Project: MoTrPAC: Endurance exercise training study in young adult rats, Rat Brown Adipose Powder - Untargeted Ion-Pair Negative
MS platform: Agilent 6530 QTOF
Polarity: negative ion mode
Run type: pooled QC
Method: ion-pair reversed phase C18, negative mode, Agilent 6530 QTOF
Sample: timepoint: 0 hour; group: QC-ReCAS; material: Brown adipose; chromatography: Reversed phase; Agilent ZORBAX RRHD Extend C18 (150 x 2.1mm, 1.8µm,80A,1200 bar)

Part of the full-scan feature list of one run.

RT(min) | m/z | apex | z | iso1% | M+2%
4.81 | 494.936 | 2.0e3 | - | - | -
4.81 | 244.014 | 1.8e3 | - | - | -
4.84 | 394.960 | 2.3e3 | - | - | -
4.86 | 587.938 | 1.8e3 | - | - | -
4.87 | 400.984 | 2.0e3 | - | - | -
4.89 | 316.979 | 4.9e3 | - | - | -
4.89 | 516.956 | 4.2e3 | - | - | -
4.89 | 199.851 | 3.3e3 | - | - | -
4.89 | 353.963 | 2.5e3 | - | - | -
4.89 | 574.950 | 2.3e3 | - | - | -
4.91 | 511.952 | 4.0e3 | - | - | -
4.91 | 389.935 | 2.0e3 | - | - | -
4.91 | 307.932 | 1.8e3 | - | - | -
4.94 | 367.916 | 3.6e3 | - | - | -
4.94 | 431.942 | 2.5e3 | - | - | -
4.96 | 299.006 | 6.9e3 | - | - | -
4.96 | 605.036 | 5.2e3 | 1 | 34 | -
4.96 | 498.984 | 3.3e3 | - | - | -
4.96 | 525.899 | 2.4e3 | - | - | -
4.96 | 505.935 | 2.1e3 | - | - | -
4.96 | 576.936 | 1.9e3 | - | - | -
4.97 | 365.919 | 7.9e3 | - | - | -
4.97 | 429.949 | 5.4e3 | - | - | -
4.97 | 398.982 | 5.0e3 | - | - | -
4.97 | 447.922 | 4.6e3 | - | - | -
4.97 | 286.061 | 4.2e3 | - | - | -
4.97 | 428.028 | 3.8e3 | - | - | -
4.97 | 434.951 | 2.8e3 | - | - | -
4.97 | 631.957 | 1.8e3 | - | - | -
4.99 | 569.103 | 3.3e3 | - | - | -
4.99 | 449.917 | 2.9e3 | - | - | -
4.99 | 412.934 | 2.9e3 | - | - | -
4.99 | 400.978 | 2.4e3 | - | - | -
4.99 | 576.941 | 2.4e3 | 1 | 49 | -
4.99 | 413.983 | 2.0e3 | - | - | -
4.99 | 166.018 | 1.9e3 | - | - | -
4.99 | 207.968 | 1.8e3 | - | - | -
4.99 | 625.873 | 1.8e3 | - | - | -
5.01 | 455.995 | 2.9e3 | - | - | -
5.01 | 531.921 | 2.5e3 | - | - | -
5.04 | 373.992 | 2.2e3 | - | - | -
5.07 | 474.968 | 4.3e3 | - | - | -
5.07 | 202.987 | 2.2e3 | - | - | -
5.07 | 510.935 | 2.0e3 | - | - | -
5.07 | 687.911 | 2.0e3 | - | - | -
5.10 | 340.994 | 2.7e3 | - | - | -
5.10 | 480.881 | 2.3e3 | - | - | -
5.10 | 530.924 | 1.9e3 | - | - | -
5.10 | 371.888 | 1.8e3 | - | - | -
5.12 | 573.967 | 2.5e3 | - | - | -
5.14 | 234.866 | 2.0e3 | - | - | -
5.17 | 526.008 | 2.8e3 | 1 | 37 | -
5.19 | 447.063 | 4.8e3 | 1 | 47 | -
5.19 | 525.004 | 3.4e3 | - | - | -
5.19 | 463.023 | 2.8e3 | - | - | -
5.19 | 545.027 | 1.9e3 | - | - | -
5.20 | 274.105 | 2.1e3 | - | - | -
5.20 | 546.986 | 2.0e3 | 1 | 55 | -
5.20 | 450.919 | 1.8e3 | - | - | -
5.25 | 615.949 | 1.8e3 | - | - | -
5.27 | 607.904 | 1.9e3 | - | - | -
5.29 | 552.893 | 1.8e3 | - | - | -
5.30 | 467.034 | 2.8e3 | - | - | -
5.30 | 544.978 | 2.6e3 | - | - | -
5.30 | 292.992 | 2.1e3 | - | - | -
5.30 | 476.959 | 2.0e3 | - | - | -
5.30 | 598.957 | 2.0e3 | - | - | -
5.30 | 352.949 | 1.8e3 | - | - | -
5.32 | 574.949 | 2.2e3 | - | - | -
5.32 | 532.924 | 2.0e3 | - | - | -
5.32 | 534.924 | 2.0e3 | - | - | -
5.32 | 530.919 | 2.0e3 | - | - | -
5.32 | 543.020 | 1.9e3 | - | - | -
5.34 | 334.976 | 2.3e3 | - | - | -
5.34 | 593.952 | 1.8e3 | - | - | -
5.35 | 422.997 | 3.4e3 | - | - | -
5.35 | 318.975 | 2.4e3 | - | - | -
5.35 | 531.979 | 2.3e3 | - | - | -
5.35 | 463.014 | 2.1e3 | - | - | -
5.35 | 448.920 | 2.0e3 | - | - | -
5.37 | 267.935 | 5.7e3 | 1 | 24 | -
5.37 | 347.946 | 5.3e3 | - | - | -
5.37 | 525.900 | 2.1e3 | - | - | -
5.39 | 415.063 | 3.3e3 | - | - | -
5.39 | 331.981 | 2.3e3 | - | - | -
5.39 | 484.906 | 1.9e3 | - | - | -
5.39 | 586.934 | 1.9e3 | - | - | -
5.42 | 416.980 | 2.8e3 | - | - | -
5.42 | 250.974 | 2.1e3 | - | - | -
5.42 | 489.907 | 1.9e3 | - | - | -
5.44 | 135.030 | 4.2e3 | - | - | -
5.45 | 293.018 | 2.7e3 | - | - | -
5.49 | 648.201 | 2.1e3 | - | - | -
5.52 | 363.922 | 2.4e3 | - | - | -
5.52 | 366.923 | 2.1e3 | - | - | -
5.54 | 289.883 | 3.0e3 | - | - | -
5.54 | 241.084 | 1.9e3 | - | - | -
5.54 | 611.926 | 1.9e3 | - | - | -
5.55 | 372.964 | 7.4e3 | - | - | -
5.55 | 355.041 | 5.0e3 | - | - | -
5.55 | 547.083 | 4.7e3 | - | - | -
5.55 | 445.992 | 3.0e3 | - | - | -
5.55 | 437.045 | 2.9e3 | - | - | -
5.55 | 453.009 | 2.8e3 | - | - | -
5.55 | 492.955 | 1.9e3 | - | - | -
5.55 | 414.035 | 1.9e3 | - | - | -
5.55 | 525.905 | 1.8e3 | - | - | -
5.57 | 422.932 | 3.9e3 | 1 | 37 | -
5.57 | 388.979 | 3.0e3 | - | - | -
5.57 | 371.006 | 2.8e3 | - | - | -
5.57 | 385.971 | 2.4e3 | - | - | -
5.57 | 258.982 | 2.2e3 | - | - | -
5.57 | 473.000 | 2.1e3 | - | - | -
5.57 | 517.959 | 1.9e3 | - | - | -
5.59 | 362.290 | 4.3e3 | - | - | -
5.59 | 214.989 | 3.0e3 | - | - | -
5.59 | 498.983 | 2.7e3 | - | - | -
5.60 | 433.177 | 3.7e3 | - | - | -
5.60 | 258.864 | 3.0e3 | - | - | -
5.60 | 391.165 | 1.9e3 | - | - | -
5.62 | 485.032 | 3.2e3 | 1 | 48 | -
5.62 | 412.934 | 1.9e3 | - | - | -
5.64 | 232.976 | 5.5e3 | - | - | -
5.64 | 118.925 | 3.9e3 | - | - | -
5.64 | 462.925 | 2.6e3 | - | - | -
5.64 | 373.991 | 2.0e3 | - | - | -
5.65 | 648.200 | 4.3e3 | 1 | 50 | -
5.65 | 504.935 | 3.2e3 | - | - | -
5.65 | 491.965 | 3.0e3 | - | - | -
5.65 | 390.967 | 2.9e3 | - | - | -
5.67 | 324.094 | 6.5e3 | - | - | -
5.67 | 377.004 | 1.8e3 | - | - | -
5.69 | 435.962 | 5.1e3 | - | - | -
5.69 | 481.950 | 3.8e3 | - | - | -
5.69 | 129.020 | 2.0e3 | - | - | -
5.69 | 385.955 | 2.0e3 | - | - | -
5.69 | 452.955 | 1.9e3 | - | - | -
5.69 | 99.009 | 1.8e3 | - | - | -
5.69 | 114.935 | 1.8e3 | - | - | -
5.70 | 382.030 | 8.5e3 | 1 | 23 | 45
5.70 | 173.010 | 7.0e3 | - | - | -
5.70 | 440.106 | 6.8e3 | - | - | -
5.70 | 511.029 | 4.6e3 | - | - | -
5.70 | 303.953 | 4.4e3 | - | - | -
5.70 | 363.974 | 4.1e3 | - | - | -
5.70 | 475.009 | 3.5e3 | - | - | -
5.70 | 380.030 | 3.5e3 | - | - | -
5.70 | 493.017 | 3.2e3 | - | - | -
5.70 | 142.998 | 3.1e3 | - | - | -
5.70 | 496.026 | 2.9e3 | - | - | -
5.70 | 464.032 | 2.6e3 | - | - | -
5.70 | 302.067 | 2.6e3 | - | - | -
5.70 | 288.950 | 2.4e3 | - | - | -
5.70 | 554.980 | 2.4e3 | - | - | -
5.70 | 497.982 | 2.2e3 | - | - | -
5.70 | 317.971 | 2.2e3 | - | - | -
5.70 | 557.990 | 2.1e3 | - | - | -
5.70 | 445.976 | 2.1e3 | - | - | -
5.70 | 479.911 | 2.1e3 | - | - | -
5.70 | 556.973 | 2.1e3 | - | - | -
5.70 | 370.952 | 2.0e3 | - | - | -
5.70 | 347.025 | 2.0e3 | - | - | -
5.70 | 521.045 | 1.8e3 | - | - | -
5.70 | 352.981 | 1.8e3 | - | - | -
5.70 | 449.975 | 1.8e3 | - | - | -
5.72 | 117.929 | 2.8e3 | - | - | -
5.72 | 399.028 | 2.6e3 | - | - | -
5.72 | 345.962 | 1.9e3 | - | - | -
5.72 | 413.002 | 1.8e3 | - | - | -
5.75 | 432.952 | 1.9e3 | - | - | -
5.77 | 211.959 | 2.8e3 | - | - | -
5.77 | 209.964 | 2.2e3 | - | - | -
5.77 | 325.903 | 2.0e3 | - | - | -
5.77 | 533.951 | 1.9e3 | - | - | -
5.79 | 263.994 | 4.1e3 | - | - | -
5.79 | 409.961 | 2.0e3 | - | - | -
5.79 | 410.939 | 1.8e3 | - | - | -
5.80 | 464.919 | 2.0e3 | - | - | -
5.82 | 1122.957 | 6.4e3 | - | - | -
5.82 | 189.957 | 5.0e3 | - | - | -
5.82 | 1155.976 | 4.1e3 | - | - | -
5.82 | 1062.017 | 4.0e3 | - | - | -
5.82 | 415.980 | 2.5e3 | - | - | -
5.84 | 132.924 | 7.2e3 | - | - | -
5.84 | 201.958 | 3.6e3 | - | - | -
5.84 | 1112.019 | 2.7e3 | - | - | -
5.84 | 131.916 | 1.8e3 | - | - | -
5.85 | 102.977 | 7.9e3 | - | - | -
5.85 | 209.032 | 5.5e3 | - | - | -
5.85 | 251.974 | 5.0e3 | - | - | -
5.85 | 119.036 | 4.5e3 | - | - | -
5.85 | 115.921 | 4.4e3 | - | - | -
5.85 | 100.935 | 3.6e3 | - | - | -
5.85 | 61.990 | 3.4e3 | - | - | -
5.85 | 103.921 | 2.3e3 | - | - | -
5.85 | 131.927 | 1.8e3 | - | - | -
5.89 | 321.964 | 2.2e3 | 1 | 30 | -
5.89 | 361.013 | 1.9e3 | - | - | -
5.89 | 500.126 | 1.8e3 | - | - | -
5.90 | 245.044 | 7.4e3 | 1 | 9 | -
